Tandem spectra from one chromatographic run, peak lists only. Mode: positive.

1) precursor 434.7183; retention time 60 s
strong, over 20% at m/z 428.2422, 427.2401, 361.6896, 359.1698, 347.6859, 313.1524, 275.0582, 244.1324, 229.1165, 197.1042, 170.0821, 155.0793, 143.0841, 140.0701, 138.0546, 136.0609, 112.0508, 84.0797.

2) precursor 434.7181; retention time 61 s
strong, over 20% at m/z 427.2411, 414.1960, 372.1940, 339.1721, 313.6587, 273.1155, 244.1298, 241.1300, 227.0726, 202.1191, 197.1001, 185.0553, 171.0811, 136.0684, 102.0541, 86.0984, 86.0596, 84.0440.

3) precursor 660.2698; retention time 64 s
weak, up to 5% at m/z 431.0816.
medium, 5 to 20% at m/z 650.2462, 531.2349, 413.1277, 353.0862, 339.1569, 269.0747, 264.1495, 228.1229, 218.1336, 200.1300, 191.1518, 133.0512, 115.0378, 85.0288.
strong, over 20% at m/z 247.1375, 246.1342, 152.0572.

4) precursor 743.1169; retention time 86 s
medium, 5 to 20% at m/z 628.1044, 623.0423, 599.0498, 540.0094, 538.6930, 402.2375, 400.1265, 352.1148, 310.9340, 284.1132, 254.1400, 189.0869, 188.0311, 185.0973, 122.0919, 105.0729, 97.0283.
strong, over 20% at m/z 622.0293.

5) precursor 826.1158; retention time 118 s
weak, up to 5% at m/z 682.4098, 673.8936, 539.9575, 510.0698, 494.7955, 479.4204, 453.0575, 397.0568, 369.1723, 321.2176, 253.0681, 159.0778.
medium, 5 to 20% at m/z 623.0302, 611.9579, 205.0984, 189.0739.
strong, over 20% at m/z 622.0288, 188.0716.

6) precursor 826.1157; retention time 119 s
weak, up to 5% at m/z 682.1028, 644.0593, 641.4277, 640.8774, 638.3767, 624.0278, 589.0981, 585.1103, 540.0063, 502.1965, 482.0172, 227.0751, 199.1109.
medium, 5 to 20% at m/z 623.0257, 205.0980, 189.0747.
strong, over 20% at m/z 622.0287, 188.0713.

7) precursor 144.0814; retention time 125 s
weak, up to 5% at m/z 103.0537.
medium, 5 to 20% at m/z 141.0567, 126.0491, 122.0152, 119.0691, 116.8985, 116.1004, 116.0561, 89.0379.
strong, over 20% at m/z 144.0828, 142.0640, 118.0646, 117.0591, 115.0540, 91.0534.

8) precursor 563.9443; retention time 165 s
medium, 5 to 20% at m/z 561.2060, 331.1110, 288.1968, 267.1161, 211.1450, 186.1250, 147.0578, 127.0817, 100.0765.
strong, over 20% at m/z 415.2292, 263.1339, 189.0739, 188.0711, 187.0867, 184.1516, 183.1494, 159.0903, 120.0791.

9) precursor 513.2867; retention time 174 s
medium, 5 to 20% at m/z 456.2744, 427.2690, 378.7094, 375.2442, 358.2165, 356.1194, 246.1195, 227.1031, 183.1164, 181.0970, 141.1039, 120.0829, 86.0943.
strong, over 20% at m/z 472.2877, 455.2661, 342.1843, 245.1141, 171.1491.

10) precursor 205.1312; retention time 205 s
medium, 5 to 20% at m/z 148.0772.
strong, over 20% at m/z 203.0646, 198.0193, 194.0220, 182.9996, 174.9870, 170.0517, 161.9971, 151.0445, 131.0647, 130.8874, 130.0621, 120.0827, 108.0452, 107.0620, 102.9673, 92.0505, 84.9587.

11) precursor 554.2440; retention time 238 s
weak, up to 5% at m/z 537.2392, 536.4944, 534.5886, 524.9524, 518.2206, 505.2175, 462.9870, 453.0229, 414.2827, 388.8023, 302.8980, 231.0459, 207.0823, 200.1416, 198.9204, 169.1140.
medium, 5 to 20% at m/z 536.2381.
strong, over 20% at m/z 554.2479.

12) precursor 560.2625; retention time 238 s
weak, up to 5% at m/z 557.2321, 525.2419, 524.2430, 507.2489, 506.5551, 504.2048, 454.0842, 430.2363, 351.2033, 319.2375, 292.8781, 266.1805, 254.1960, 223.9971, 128.0689, 84.0827.
medium, 5 to 20% at m/z 558.2498.
strong, over 20% at m/z 560.2614.

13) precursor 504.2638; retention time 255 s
weak, up to 5% at m/z 496.7477, 469.2422, 406.3550, 351.9996, 162.9202.
medium, 5 to 20% at m/z 493.3136, 487.2465, 486.2478, 479.8429, 455.5447, 442.2358, 404.1365, 376.4121, 350.0852, 341.7884, 222.0933, 127.0815.
strong, over 20% at m/z 504.2604.

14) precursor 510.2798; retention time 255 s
weak, up to 5% at m/z 477.8207, 472.2546, 443.1638, 405.0143, 272.1332, 252.8942, 227.1388, 209.1218, 209.0948, 180.9326, 161.1336, 119.0846.
medium, 5 to 20% at m/z 508.3352, 508.2566, 474.2518, 316.1518, 152.8861.
strong, over 20% at m/z 510.2826.

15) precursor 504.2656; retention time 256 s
medium, 5 to 20% at m/z 486.2559, 441.5410, 439.1187, 426.0621, 419.8596, 411.2255, 409.1664, 406.2517, 391.9576, 352.0746, 328.9203, 245.0688, 236.9691, 221.9216, 153.0493, 149.0270, 137.0916.
strong, over 20% at m/z 504.2621.

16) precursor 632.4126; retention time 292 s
weak, up to 5% at m/z 484.2655, 448.2467, 432.2820, 410.2557, 374.2723, 357.2698, 337.2540, 245.1525, 213.1659, 199.1470.
medium, 5 to 20% at m/z 483.2691, 466.2552, 447.2418, 431.2785, 373.2740, 356.2670.
strong, over 20% at m/z 465.2514, 355.2635.

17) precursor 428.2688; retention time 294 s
weak, up to 5% at m/z 412.2214, 357.2717, 337.2533, 319.2426, 247.1672, 213.1655, 199.1475, 161.1347, 159.1153, 147.1175, 145.1018.
medium, 5 to 20% at m/z 411.2167, 373.2719, 245.1531.
strong, over 20% at m/z 356.2663, 355.2632.

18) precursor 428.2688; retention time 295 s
weak, up to 5% at m/z 374.2778, 373.2733, 357.2694, 337.2514, 245.1533, 227.1787, 213.1649, 199.1483, 159.1164, 147.1164, 145.0998.
medium, 5 to 20% at m/z 411.2209.
strong, over 20% at m/z 356.2661, 355.2629.

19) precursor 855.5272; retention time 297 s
weak, up to 5% at m/z 278.1575.
medium, 5 to 20% at m/z 609.3627, 483.2539, 467.2592, 453.2492, 448.2506, 432.2766, 431.2793, 414.3060, 373.2657, 367.2237, 227.1033, 217.1399, 136.0755.
strong, over 20% at m/z 855.5297, 465.2527, 447.2437, 355.2628.

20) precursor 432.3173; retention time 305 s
strong, over 20% at m/z 415.2849, 414.3021, 368.9429, 360.0823, 339.2747, 243.2111, 230.2000, 229.1949, 227.1793, 225.1625, 217.1599, 201.1286, 199.1523, 192.1430, 183.1132, 149.1375, 135.1197, 95.0836.

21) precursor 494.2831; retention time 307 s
medium, 5 to 20% at m/z 483.2712, 448.2690, 444.7076, 411.2238, 386.0174, 378.1348, 356.9979, 356.0643, 344.9946, 278.9030, 248.9205, 242.9543, 220.9288, 194.1552, 132.0983, 128.9537.
strong, over 20% at m/z 494.2830, 465.2509.

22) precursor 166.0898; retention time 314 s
weak, up to 5% at m/z 123.0283, 97.9903.
medium, 5 to 20% at m/z 139.0102, 136.0687, 123.0959, 122.9762, 121.0867, 120.9837, 107.0623, 105.0052, 102.9693, 98.0971, 93.0688, 90.9457, 80.0517.
strong, over 20% at m/z 120.0824, 84.9586.

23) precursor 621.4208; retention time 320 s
weak, up to 5% at m/z 309.9539.
medium, 5 to 20% at m/z 559.0258, 541.0150, 494.0042, 478.9908, 475.9985, 415.9743, 413.9795, 411.9865, 395.9712, 393.9680, 351.9621, 331.9572, 269.9541.
strong, over 20% at m/z 558.0111, 540.0052, 477.9908, 455.9886.

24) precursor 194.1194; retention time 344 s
medium, 5 to 20% at m/z 188.9283, 153.0221, 137.0340, 136.9488, 136.0952, 130.9315, 124.1137, 114.9175, 109.0605, 108.0489, 100.0782.
strong, over 20% at m/z 136.0482, 135.0437, 107.0485.

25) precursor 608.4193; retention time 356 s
weak, up to 5% at m/z 608.4173, 468.2729, 432.2537, 413.2369, 412.2733, 394.7647, 321.2578, 215.1782, 175.1482.
medium, 5 to 20% at m/z 467.2674, 450.2574, 431.2447, 394.2589, 359.2869, 339.2688.
strong, over 20% at m/z 449.2586, 358.2831, 357.2789.

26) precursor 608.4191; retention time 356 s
weak, up to 5% at m/z 468.2660, 451.2660, 432.2513, 421.2731, 412.7764, 403.2677, 394.7674, 359.2842, 339.2675, 247.1698, 215.1784.
medium, 5 to 20% at m/z 467.2694, 450.2646, 431.2466, 412.2748.
strong, over 20% at m/z 449.2570, 358.2829, 357.2795.

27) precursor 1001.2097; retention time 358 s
weak, up to 5% at m/z 806.5798, 805.5360, 804.5654, 610.9166, 610.6547, 599.4210, 590.4252.
medium, 5 to 20% at m/z 824.5613, 823.5389, 609.9191, 599.9117, 358.2845, 357.2782.
strong, over 20% at m/z 609.4247, 608.9191, 608.4194.

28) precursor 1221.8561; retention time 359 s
weak, up to 5% at m/z 828.5383, 827.5354, 826.5471.
medium, 5 to 20% at m/z 831.5594, 824.5439, 823.5428, 438.2686.
strong, over 20% at m/z 830.5606, 829.5566, 825.5418, 437.2643.

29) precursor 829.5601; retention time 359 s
weak, up to 5% at m/z 826.5341, 757.5346, 633.4195, 627.9011, 441.1948, 439.2820, 439.2002, 438.6654, 436.1244.
medium, 5 to 20% at m/z 825.5516, 438.1920, 416.2849, 415.2795, 184.0735.
strong, over 20% at m/z 829.5614, 438.2670, 437.2642, 437.1958.

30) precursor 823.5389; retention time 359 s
medium, 5 to 20% at m/z 736.6555, 647.3957, 628.8851, 628.3957, 619.3976, 609.8924, 467.2678, 437.1879, 432.2579, 415.2726, 357.2864, 188.1453.
strong, over 20% at m/z 823.5372, 627.8959, 627.3953, 449.2581, 437.2652, 431.2607.

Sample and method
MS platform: maXis
Preparation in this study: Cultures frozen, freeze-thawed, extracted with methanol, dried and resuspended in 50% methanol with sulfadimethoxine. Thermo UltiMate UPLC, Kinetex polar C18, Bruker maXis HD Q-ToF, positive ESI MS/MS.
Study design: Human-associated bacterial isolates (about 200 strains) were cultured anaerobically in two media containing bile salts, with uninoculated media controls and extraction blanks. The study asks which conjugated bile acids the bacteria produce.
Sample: strain: Bacteroides sp. D20; time: 72 h anaerobic incubation; medium: fecal culture medium with bile salts; extract: methanol; run type: medium control; method: polar C18 reverse phase, positive ESI, maXis Q-ToF
Study: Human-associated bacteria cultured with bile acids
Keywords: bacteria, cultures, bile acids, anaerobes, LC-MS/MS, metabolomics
